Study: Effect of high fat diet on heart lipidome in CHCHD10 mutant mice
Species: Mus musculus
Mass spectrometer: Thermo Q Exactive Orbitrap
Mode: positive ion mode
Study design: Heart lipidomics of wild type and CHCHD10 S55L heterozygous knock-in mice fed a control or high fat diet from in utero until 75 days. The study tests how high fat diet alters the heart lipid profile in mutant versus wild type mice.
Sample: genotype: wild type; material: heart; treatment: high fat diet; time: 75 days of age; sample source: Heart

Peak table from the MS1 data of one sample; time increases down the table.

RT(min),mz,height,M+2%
6.00,483.2858,2.8e5,-
6.02,572.3703,3.1e6,4
6.02,610.3704,6.9e5,-
6.02,807.5710,4.9e5,-
6.02,596.3545,4.7e5,-
6.02,732.5457,4.2e5,-
6.02,491.2918,3.8e5,-
6.02,830.5680,3.6e5,-
6.02,393.2969,2.9e5,-
6.02,594.3522,2.4e5,-
6.04,368.3517,1.9e6,-
6.04,393.2391,5.5e5,-
6.04,360.3619,3.5e5,-
6.06,580.4409,1.3e6,-
6.06,556.3026,2.6e5,-
6.10,806.5672,8.1e5,-
6.10,810.5985,7.7e5,-
6.10,688.5190,6.1e5,-
6.10,629.3146,4.0e5,-
6.10,520.3992,2.6e5,-
6.12,560.3102,1.6e6,-
6.12,502.3881,1.4e6,-
6.12,636.3844,3.0e5,-
6.14,536.4153,1.1e6,-
6.14,399.3571,3.9e5,-
6.14,412.3416,3.4e5,-
6.14,542.3212,2.8e5,-
6.16,1017.6865,2.1e6,23
6.16,603.2982,1.6e6,-
6.16,1039.6673,1.4e6,-
6.16,644.4936,1.0e6,-
6.16,515.3127,8.1e5,-
6.16,479.3298,5.9e5,-
6.16,834.6004,5.2e5,-
6.16,524.3345,4.2e5,-
6.16,459.2470,4.1e5,-
6.16,627.4081,4.0e5,-
6.18,586.3077,1.6e6,-
6.18,580.3601,1.6e6,-
6.18,478.3275,1.1e6,-
6.18,1029.6262,9.8e5,-
6.18,580.2919,7.2e5,-
6.18,1098.6305,6.7e5,-
6.18,619.2716,5.7e5,-
6.18,600.3653,5.6e5,-
6.18,765.9856,5.4e5,-
6.18,651.4436,5.3e5,-
6.18,659.2488,4.7e5,-
6.18,782.5682,4.4e5,-
6.18,965.7132,4.4e5,-
6.18,807.5707,3.9e5,-
6.18,788.6136,3.6e5,-
6.18,674.4381,3.5e5,-
6.18,415.3601,3.4e5,-
6.18,602.2739,3.3e5,-
6.18,298.3462,3.2e5,-
6.20,658.5086,5.1e5,-
6.20,576.2797,3.8e5,-
6.20,597.2819,3.7e5,-
6.20,609.3085,3.6e5,-
6.20,618.2463,3.2e5,-
6.22,594.3750,1.5e6,-
6.22,530.3236,6.7e5,-
6.22,638.2780,6.3e5,-
6.22,604.3024,3.9e5,-
6.22,702.5345,3.6e5,-
6.24,600.4669,1.1e6,-
6.24,414.3571,8.8e5,-
6.24,492.3891,5.0e5,-
6.24,647.3480,3.3e5,-
6.24,598.2643,2.5e5,-
6.28,1024.7298,5.0e6,17
6.28,1046.7116,2.5e6,23
6.28,570.4566,5.5e5,-
6.28,613.3516,4.7e5,-
6.28,671.3378,4.5e5,-
6.30,1079.7711,3.9e6,18
6.30,511.3875,1.3e6,-
6.30,619.3673,1.0e6,-
6.30,1015.7417,6.0e5,-
6.30,1078.7660,5.5e5,-
6.30,550.3502,5.4e5,-
6.30,1095.7468,4.6e5,-
6.30,1037.7251,4.2e5,-
6.30,347.3361,4.1e5,-
6.32,1050.7454,3.7e6,21
6.32,1072.7275,1.8e6,18
6.32,527.3857,1.2e6,-
6.32,1056.7833,1.1e6,-
6.32,346.3327,1.0e6,-
6.32,566.3476,9.3e5,-
6.32,620.3909,7.2e5,-
6.32,486.3449,5.6e5,-
6.32,810.5979,5.1e5,-
6.32,1043.7017,5.0e5,-
6.32,504.3443,3.0e5,-
6.32,652.4171,3.0e5,-
6.32,652.3310,2.9e5,-
6.32,631.3219,2.5e5,-
6.32,660.4674,2.5e5,-
6.34,548.3702,4.0e6,65
6.34,485.2890,3.9e6,-
6.34,560.3100,2.7e6,11
6.34,556.4408,1.2e6,-
6.34,636.3579,1.1e6,-
6.34,595.3165,9.2e5,-
6.34,487.3206,6.8e5,-
6.34,507.2704,6.2e5,-
6.34,684.5042,6.1e5,-
6.34,357.2565,5.5e5,-
6.34,529.3325,5.2e5,-
6.34,525.2758,4.5e5,-
6.34,758.5680,3.1e5,-
6.34,692.3083,3.0e5,-
6.35,502.3156,1.9e6,10
6.35,530.3478,1.4e6,-
6.35,509.3017,8.3e5,-
6.35,614.4826,6.2e5,-
6.35,286.3099,4.8e5,-
6.35,640.3943,3.9e5,-
6.35,730.5293,3.8e5,-
6.35,617.2981,2.8e5,-
6.37,523.2459,8.0e5,-
6.37,463.1303,4.5e5,-
6.37,371.1009,4.4e5,-
6.37,445.1197,3.9e5,-
6.37,313.2730,3.7e5,-
6.37,480.1573,3.5e5,-
6.37,355.0694,2.6e5,-
6.37,1004.6651,2.6e5,-
6.37,629.3157,2.6e5,-
6.39,476.2740,1.9e6,-
6.39,414.3570,9.2e5,-
6.39,667.3742,3.6e5,-
6.39,436.2807,2.7e5,-
6.41,496.3987,4.0e6,5
6.41,621.3323,2.0e6,7
6.41,512.4153,1.1e6,-
6.41,498.2561,5.6e5,-
6.41,643.3142,5.4e5,-
6.41,472.4009,4.3e5,-
6.41,608.3907,3.2e5,-
6.41,634.4076,2.4e5,-
6.43,686.5040,4.4e5,-
6.45,309.2419,3.5e5,-
6.47,392.3128,9.9e5,-
6.47,408.2867,6.9e5,-
6.47,638.4383,4.9e5,-
6.47,415.3885,4.6e5,-
6.49,478.3887,2.8e6,6
6.49,666.4329,1.6e6,10
6.49,540.3654,1.2e6,8
6.49,622.4069,7.3e5,-
6.49,491.2916,7.1e5,-
6.49,688.4147,4.9e5,-
6.49,547.2898,4.1e5,-
6.49,746.5613,3.1e5,-
6.49,940.6361,2.5e5,-
6.49,599.3029,2.5e5,-
6.51,973.6959,5.2e6,18
6.51,525.3083,3.1e6,-
6.51,995.6778,2.7e6,14
6.51,531.3156,2.2e6,5
6.51,469.3412,1.6e6,-
6.51,346.3327,1.4e6,-
6.51,1017.6598,1.2e6,12
6.51,508.3278,7.9e5,-
6.51,642.4774,7.0e5,-
6.51,440.3727,7.0e5,-
6.51,972.6897,6.4e5,-
6.51,1037.7246,5.4e5,-
6.51,1011.6490,4.9e5,-
6.51,1039.6415,4.5e5,-
6.51,538.3491,3.8e5,-
6.51,319.2991,3.7e5,-
6.51,1015.7420,3.7e5,-
6.51,593.2863,3.6e5,-
6.51,562.3474,3.4e5,-
6.51,1033.6309,3.0e5,-
6.51,616.2931,2.9e5,-
6.51,535.3171,2.9e5,-
6.51,513.3351,2.8e5,-
6.51,1004.6645,2.7e5,-
6.51,571.3038,2.6e5,-
6.53,486.3457,4.9e6,-
6.53,548.3704,3.2e6,-
6.53,336.3255,1.5e6,-
6.53,468.3890,1.1e6,-
6.53,966.6519,8.8e5,21
6.53,376.3179,6.8e5,-
6.53,786.5995,5.5e5,-
6.53,988.6326,5.1e5,-
6.53,498.4151,3.5e5,-
6.53,994.6714,2.8e5,-
6.53,392.2917,2.8e5,-
6.53,835.6022,2.7e5,-
6.53,543.2717,2.7e5,-
6.55,502.2896,1.5e6,6
6.55,570.3524,6.3e5,-
6.55,518.2656,3.3e5,-
